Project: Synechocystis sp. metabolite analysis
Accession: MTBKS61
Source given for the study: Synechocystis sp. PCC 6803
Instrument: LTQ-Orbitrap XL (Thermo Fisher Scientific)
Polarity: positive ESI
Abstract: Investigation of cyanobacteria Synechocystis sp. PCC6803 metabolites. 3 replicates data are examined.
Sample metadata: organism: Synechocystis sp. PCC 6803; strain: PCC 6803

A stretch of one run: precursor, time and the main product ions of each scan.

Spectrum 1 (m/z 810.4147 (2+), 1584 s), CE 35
665.8419[23],679.8396[70],680.3412[56],680.8419[20],736.3818[97],736.8822[67],737.3843[25],810.4148[100],1164.5908[33],1165.5952[21]

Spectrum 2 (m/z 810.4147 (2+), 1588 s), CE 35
665.8420[24],666.3433[20],679.8397[74],680.3412[55],736.3818[100],736.8823[69],737.3844[24],810.4148[95],1164.5909[34],1165.5951[21]

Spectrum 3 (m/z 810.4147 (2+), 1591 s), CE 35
665.8421[28],679.8397[79],680.3412[61],680.8419[23],736.3818[100],736.8822[74],737.3843[30],810.4148[78],1164.5909[41],1165.5950[25]

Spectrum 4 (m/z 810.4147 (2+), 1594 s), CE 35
665.8419[21],679.8397[64],680.3411[48],680.8417[18],736.3818[90],736.8823[63],737.3843[21],810.4148[100],1164.5909[30],1165.5961[19]

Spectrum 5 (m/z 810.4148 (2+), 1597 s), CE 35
665.8421[24],679.8396[73],680.3412[56],680.8417[20],736.3818[98],736.8822[69],737.3843[24],810.4148[100],1164.5909[35],1165.5950[22]

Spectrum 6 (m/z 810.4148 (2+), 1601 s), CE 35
665.8419[28],679.8396[79],680.3411[60],680.8418[22],736.3818[100],736.8821[71],737.3844[28],810.4148[94],1164.5907[39],1165.5948[25]

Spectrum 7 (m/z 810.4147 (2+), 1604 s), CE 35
665.8420[26],679.8397[74],680.3412[56],680.8419[20],736.3818[100],736.8821[68],737.3843[27],810.4148[96],1164.5909[36],1165.5952[24]

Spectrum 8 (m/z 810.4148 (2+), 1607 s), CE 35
665.8419[26],679.8396[76],680.3413[59],680.8416[21],736.3818[100],736.8823[70],737.3843[26],810.4148[93],1164.5907[36],1165.5950[23]

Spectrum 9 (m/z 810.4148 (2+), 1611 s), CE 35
665.8420[30],666.3431[23],679.8397[80],680.3411[62],736.3818[100],736.8823[74],737.3843[31],810.4148[89],1164.5908[42],1165.5952[27]

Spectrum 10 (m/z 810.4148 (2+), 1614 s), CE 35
665.8419[20],679.8396[63],680.3412[47],680.8415[17],736.3817[89],736.8821[63],737.3845[22],810.4148[100],1164.5907[29],1165.5952[19]

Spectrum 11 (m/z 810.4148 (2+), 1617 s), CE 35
665.8420[21],679.8396[71],680.3412[53],680.8419[19],736.3818[97],736.8822[68],737.3840[24],810.4148[100],1164.5909[32],1165.5951[21]

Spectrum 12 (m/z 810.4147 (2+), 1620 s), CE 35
665.8419[21],679.8396[65],680.3411[50],680.8418[19],736.3817[96],736.8822[67],737.3842[24],810.4148[100],1164.5911[31],1165.5942[19]

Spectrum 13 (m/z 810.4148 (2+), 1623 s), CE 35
665.8420[26],679.8397[75],680.3412[60],680.8419[20],736.3818[100],736.8823[70],737.3843[26],810.4148[75],1164.5907[36],1165.5951[23]

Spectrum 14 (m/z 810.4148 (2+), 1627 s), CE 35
665.8421[21],679.8396[63],680.3412[51],680.8418[18],736.3818[93],736.8822[63],737.3845[22],810.4148[100],1164.5907[31],1165.5952[20]

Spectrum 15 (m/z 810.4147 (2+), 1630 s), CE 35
665.8420[26],679.8397[74],680.3412[57],680.8418[21],736.3818[100],736.8824[68],737.3844[25],810.4148[90],1164.5909[36],1165.5953[22]

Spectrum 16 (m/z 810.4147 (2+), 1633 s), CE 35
665.8421[28],679.8397[79],680.3411[61],680.8419[22],736.3817[100],736.8821[74],737.3842[27],810.4148[83],1164.5906[39],1165.5952[24]

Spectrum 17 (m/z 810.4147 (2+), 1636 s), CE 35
665.8422[25],679.8397[76],680.3411[57],680.8418[21],736.3818[100],736.8823[69],737.3843[25],810.4148[79],1164.5911[36],1165.5952[24]

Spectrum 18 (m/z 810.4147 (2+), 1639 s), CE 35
665.8420[27],679.8396[77],680.3412[59],680.8419[22],736.3818[100],736.8822[68],737.3843[28],810.4148[86],1164.5908[39],1165.5956[24]

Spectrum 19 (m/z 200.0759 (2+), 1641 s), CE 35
56.0495[2],74.0601[4],84.0444[2],102.0549[63],103.0584[2],136.0612[3],158.9613[9],235.1805[27],298.0969[100],299.0999[8]

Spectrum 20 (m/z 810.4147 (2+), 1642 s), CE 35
665.8420[35],679.8397[86],680.3413[70],736.3820[100],736.8823[80],737.3843[36],810.4148[75],1164.5909[47],1165.5951[30],1221.6127[27]

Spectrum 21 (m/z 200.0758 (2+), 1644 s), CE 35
56.0495[2],74.0601[5],84.0444[2],102.0549[62],103.0584[1],136.0612[2],158.9614[10],235.1805[40],298.0969[100],299.0999[6]

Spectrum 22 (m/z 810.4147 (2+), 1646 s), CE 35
665.8420[34],679.8397[90],680.3413[71],736.3818[100],736.8823[80],737.3840[36],810.4148[77],1164.5909[47],1165.5951[30],1221.6130[28]

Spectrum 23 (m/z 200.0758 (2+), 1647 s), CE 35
56.0495[2],74.0601[5],84.0444[2],102.0549[64],103.0584[2],136.0612[3],158.9614[10],235.1805[22],298.0968[100],299.0998[9]

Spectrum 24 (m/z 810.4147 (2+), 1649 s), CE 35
665.8418[25],679.8395[73],680.3411[56],680.8416[19],736.3817[100],736.8823[69],737.3844[25],810.4148[82],1164.5906[35],1165.5951[22]

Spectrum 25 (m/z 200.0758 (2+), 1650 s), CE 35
56.0495[2],74.0601[5],84.0445[2],102.0549[63],103.0584[1],136.0611[3],158.9614[12],235.1805[49],298.0969[100],299.0999[7]

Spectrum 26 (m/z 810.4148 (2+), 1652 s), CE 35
665.8420[21],679.8396[70],680.3412[51],680.8417[19],736.3818[100],736.8823[69],737.3842[24],810.4148[94],1164.5912[33],1165.5953[20]

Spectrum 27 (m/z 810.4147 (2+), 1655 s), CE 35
665.8420[30],666.3432[23],679.8396[81],680.3413[62],736.3819[100],736.8823[74],737.3844[29],810.4148[90],1164.5908[42],1165.5952[26]

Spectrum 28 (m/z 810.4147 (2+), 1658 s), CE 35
665.8421[25],679.8396[77],680.3412[57],680.8417[21],736.3818[100],736.8823[69],737.3842[26],810.4148[89],1164.5909[36],1165.5946[23]

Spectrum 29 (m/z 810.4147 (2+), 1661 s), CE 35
665.8422[23],666.3430[19],679.8395[72],680.3412[55],736.3818[100],736.8822[70],737.3841[24],810.4148[77],1164.5909[34],1165.5948[21]

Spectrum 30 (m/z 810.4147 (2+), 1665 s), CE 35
665.8420[26],679.8396[75],680.3413[59],680.8419[22],736.3819[100],736.8824[69],737.3844[26],810.4148[85],1164.5909[37],1165.5955[23]
